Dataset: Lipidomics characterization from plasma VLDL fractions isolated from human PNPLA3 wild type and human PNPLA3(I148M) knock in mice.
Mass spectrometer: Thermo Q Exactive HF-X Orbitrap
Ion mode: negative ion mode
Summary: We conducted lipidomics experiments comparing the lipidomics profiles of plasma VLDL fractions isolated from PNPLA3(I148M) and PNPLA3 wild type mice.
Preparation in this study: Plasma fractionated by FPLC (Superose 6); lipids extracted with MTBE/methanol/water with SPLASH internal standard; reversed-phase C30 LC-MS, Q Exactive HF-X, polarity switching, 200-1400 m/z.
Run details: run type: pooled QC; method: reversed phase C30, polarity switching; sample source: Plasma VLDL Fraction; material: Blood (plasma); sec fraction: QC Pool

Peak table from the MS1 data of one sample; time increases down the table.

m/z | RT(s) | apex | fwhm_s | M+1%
211.046 | 1172 | 2.6e4 | 46 | -
569.460 | 1172 | 2.0e4 | 8 | -
357.103 | 1172 | 3.1e4 | 10 | -
507.479 | 1172 | 2.3e4 | 3 | -
333.938 | 1172 | 2.3e4 | 8 | -
605.513 | 1172 | 2.2e4 | 5 | -
653.610 | 1172 | 5.4e4 | 122 | -
553.522 | 1172 | 2.7e4 | 77 | -
241.057 | 1172 | 2.1e4 | 15 | -
645.595 | 1173 | 2.1e4 | 6 | -
415.925 | 1173 | 3.0e4 | 44 | -
431.030 | 1173 | 2.6e4 | 15 | -
718.574 | 1173 | 2.2e4 | 10 | -
693.658 | 1173 | 2.1e4 | 6 | -
565.463 | 1174 | 2.7e4 | 45 | -
539.532 | 1174 | 2.4e4 | 18 | -
384.357 | 1174 | 2.3e4 | 15 | -
544.852 | 1174 | 2.2e4 | 4 | -
839.620 | 1175 | 5.7e4 | 121 | -
554.505 | 1175 | 5.1e4 | 218 | -
568.540 | 1175 | 3.0e4 | 86 | -
795.781 | 1175 | 2.4e4 | 7 | -
553.548 | 1175 | 2.3e4 | 6 | -
712.637 | 1175 | 2.3e4 | 21 | -
729.646 | 1175 | 2.2e4 | 8 | -
374.907 | 1175 | 2.7e4 | 18 | -
679.661 | 1175 | 2.3e4 | 20 | -
214.555 | 1175 | 2.3e4 | 5 | -
760.639 | 1175 | 2.2e4 | 4 | -
648.561 | 1176 | 3.4e4 | 95 | -
497.485 | 1176 | 3.2e4 | 28 | -
551.883 | 1176 | 2.3e4 | 10 | -
539.486 | 1176 | 2.9e4 | 31 | -
744.595 | 1176 | 2.1e4 | 4 | -
555.877 | 1176 | 2.1e4 | 11 | -
640.577 | 1177 | 4.3e4 | 65 | -
240.871 | 1177 | 2.6e4 | 116 | -
705.578 | 1177 | 2.3e4 | 9 | -
420.939 | 1177 | 2.2e4 | 5 | -
535.934 | 1177 | 2.1e4 | 8 | -
645.531 | 1177 | 3.1e4 | 26 | -
540.833 | 1177 | 3.1e4 | 36 | -
702.614 | 1177 | 3.0e4 | 23 | -
703.464 | 1177 | 2.6e4 | 20 | -
713.620 | 1177 | 2.6e4 | 13 | -
427.379 | 1177 | 2.4e4 | 11 | -
526.816 | 1177 | 2.3e4 | 10 | -
789.519 | 1177 | 2.1e4 | 8 | -
240.059 | 1178 | 2.2e4 | 6 | -
577.556 | 1178 | 2.1e4 | 11 | -
227.005 | 1178 | 3.0e4 | 77 | -
621.484 | 1178 | 2.6e4 | 17 | -
302.600 | 1178 | 2.3e4 | 6 | -
441.422 | 1178 | 2.2e4 | 9 | -
585.511 | 1178 | 2.2e4 | 7 | -
292.090 | 1178 | 2.1e4 | 15 | -
573.538 | 1178 | 2.1e4 | 23 | -
760.585 | 1178 | 2.1e4 | 3 | -
264.935 | 1179 | 2.6e4 | 28 | -
447.064 | 1179 | 2.5e4 | 6 | -
750.564 | 1179 | 2.3e4 | 11 | -
771.563 | 1179 | 2.7e4 | 8 | -
813.598 | 1179 | 2.5e4 | 28 | -
514.455 | 1179 | 2.4e4 | 19 | -
692.528 | 1179 | 2.3e4 | 10 | -
544.448 | 1179 | 2.8e4 | 8 | -
488.949 | 1179 | 2.5e4 | 16 | -
569.460 | 1179 | 2.4e4 | 6 | -
534.929 | 1179 | 2.3e4 | 8 | -
690.568 | 1179 | 2.3e4 | 10 | -
633.620 | 1179 | 2.3e4 | 21 | -
528.453 | 1179 | 2.3e4 | 5 | -
609.611 | 1180 | 2.3e4 | 32 | -
718.609 | 1180 | 2.4e4 | 29 | -
702.586 | 1180 | 2.1e4 | 2 | -
309.171 | 1181 | 3.5e4 | 115 | -
289.115 | 1181 | 2.4e4 | 17 | -
612.566 | 1181 | 2.2e4 | 4 | -
462.889 | 1181 | 2.8e4 | 18 | -
552.430 | 1181 | 2.3e4 | 11 | -
451.416 | 1181 | 2.2e4 | 33 | -
633.544 | 1181 | 2.1e4 | 8 | -
696.642 | 1181 | 2.1e4 | 6 | -
582.537 | 1182 | 4.4e4 | 148 | -
689.559 | 1182 | 3.2e4 | 44 | -
727.646 | 1182 | 2.6e4 | 20 | -
545.461 | 1182 | 2.2e4 | 9 | -
630.896 | 1183 | 2.4e4 | 15 | -
645.595 | 1183 | 2.7e4 | 3 | -
214.549 | 1183 | 2.5e4 | 7 | -
496.850 | 1183 | 2.4e4 | 12 | -
693.658 | 1183 | 2.3e4 | 6 | -
677.546 | 1184 | 4.3e4 | 80 | -
618.877 | 1184 | 2.9e4 | 37 | -
232.932 | 1184 | 2.4e4 | 11 | -
240.059 | 1184 | 2.2e4 | 3 | -
278.930 | 1184 | 2.7e4 | 22 | -
427.379 | 1184 | 2.5e4 | 39 | -
332.922 | 1184 | 2.1e4 | 6 | -
744.595 | 1185 | 2.4e4 | 5 | -
702.614 | 1185 | 2.3e4 | 10 | -
778.595 | 1185 | 2.2e4 | 7 | -
249.964 | 1185 | 2.1e4 | 19 | -
501.416 | 1185 | 2.1e4 | 5 | -
661.576 | 1186 | 2.7e4 | 7 | -
328.904 | 1186 | 2.3e4 | 8 | -
748.617 | 1186 | 2.8e4 | 36 | -
371.066 | 1186 | 2.1e4 | 5 | -
573.455 | 1186 | 2.0e4 | 4 | -
539.864 | 1187 | 2.3e4 | 48 | -
431.030 | 1187 | 2.3e4 | 4 | -
709.673 | 1187 | 2.5e4 | 5 | -
584.514 | 1187 | 3.3e4 | 20 | -
300.912 | 1187 | 2.5e4 | 19 | -
237.076 | 1187 | 2.3e4 | 5 | -
380.159 | 1187 | 2.1e4 | 6 | -
485.958 | 1188 | 2.5e4 | 24 | -
243.160 | 1188 | 2.2e4 | 2 | -
655.159 | 1188 | 2.1e4 | 3 | -
676.592 | 1188 | 2.0e4 | 9 | -
657.632 | 1189 | 3.4e4 | 103 | -
455.438 | 1189 | 2.5e4 | 29 | -
570.519 | 1189 | 2.4e4 | 7 | -
595.595 | 1189 | 3.4e4 | 108 | -
485.403 | 1189 | 2.1e4 | 11 | -
721.585 | 1190 | 3.9e4 | 171 | -
665.628 | 1190 | 3.3e4 | 64 | -
654.613 | 1190 | 2.9e4 | 95 | -
715.500 | 1190 | 2.6e4 | 5 | -
264.935 | 1190 | 2.3e4 | 9 | -
645.595 | 1190 | 2.1e4 | 4 | -
461.160 | 1190 | 2.1e4 | 10 | -
489.929 | 1190 | 2.9e4 | 33 | -
280.946 | 1190 | 2.6e4 | 49 | -
718.573 | 1190 | 2.4e4 | 4 | -
544.448 | 1191 | 2.6e4 | 6 | -
447.064 | 1191 | 2.2e4 | 14 | -
665.467 | 1191 | 2.2e4 | 7 | -
438.975 | 1191 | 2.1e4 | 7 | -
384.357 | 1191 | 2.7e4 | 11 | -
768.754 | 1191 | 2.6e4 | 23 | -
526.816 | 1191 | 2.5e4 | 17 | -
621.485 | 1191 | 2.5e4 | 15 | -
691.585 | 1191 | 2.4e4 | 4 | -
765.538 | 1191 | 2.4e4 | 8 | -
750.564 | 1191 | 2.1e4 | 5 | -
596.571 | 1191 | 2.1e4 | 13 | -
289.116 | 1192 | 2.3e4 | 46 | -
539.468 | 1192 | 2.2e4 | 7 | -
305.147 | 1192 | 2.9e4 | 82 | -
729.647 | 1192 | 2.1e4 | 4 | -
575.436 | 1193 | 2.2e4 | 11 | -
370.341 | 1193 | 2.2e4 | 3 | -
682.644 | 1193 | 2.2e4 | 7 | -
442.894 | 1193 | 2.1e4 | 4 | -
655.160 | 1193 | 2.7e4 | 3 | -
539.532 | 1193 | 2.3e4 | 10 | -
525.516 | 1193 | 2.2e4 | 5 | -
813.598 | 1194 | 2.9e4 | 44 | -
371.066 | 1194 | 2.6e4 | 11 | -
497.485 | 1194 | 2.5e4 | 39 | -
349.875 | 1194 | 2.2e4 | 7 | -
626.581 | 1194 | 2.1e4 | 6 | -
249.970 | 1194 | 5.0e4 | 14 | -
269.151 | 1194 | 2.2e4 | 7 | -
702.586 | 1194 | 2.1e4 | 8 | -
534.928 | 1195 | 2.3e4 | 11 | -
797.742 | 1195 | 2.1e4 | 8 | -
393.943 | 1195 | 3.8e4 | 142 | -
661.576 | 1195 | 2.4e4 | 7 | -
479.447 | 1195 | 2.3e4 | 26 | -
744.596 | 1195 | 2.1e4 | 3 | -
415.925 | 1196 | 2.8e4 | 21 | -
308.916 | 1196 | 2.1e4 | 9 | -
283.264 | 1196 | 2.1e4 | 15 | -
267.068 | 1196 | 2.5e4 | 7 | -
663.551 | 1196 | 2.5e4 | 9 | -
503.431 | 1196 | 2.3e4 | 3 | -
561.502 | 1196 | 2.1e4 | 6 | -
486.424 | 1196 | 2.1e4 | 8 | -
265.951 | 1197 | 2.3e4 | 11 | -
549.525 | 1197 | 2.2e4 | 15 | -
750.564 | 1197 | 2.2e4 | 3 | -
214.549 | 1197 | 2.9e4 | 14 | -
535.935 | 1198 | 2.8e4 | 34 | -
676.592 | 1198 | 2.8e4 | 24 | -
336.968 | 1198 | 2.6e4 | 23 | -
552.430 | 1198 | 2.6e4 | 32 | -
328.904 | 1198 | 2.0e4 | 5 | -
462.323 | 1198 | 2.9e4 | 158 | -
361.164 | 1198 | 2.3e4 | 4 | -
280.975 | 1199 | 2.7e4 | 11 | -
514.455 | 1199 | 2.6e4 | 24 | -
275.938 | 1199 | 2.5e4 | 13 | -
573.456 | 1199 | 2.2e4 | 12 | -
213.113 | 1199 | 2.1e4 | 12 | -
749.561 | 1199 | 3.9e4 | 79 | -
610.568 | 1199 | 2.8e4 | 40 | -
616.881 | 1199 | 2.1e4 | 5 | -
601.569 | 1200 | 2.8e4 | 39 | -
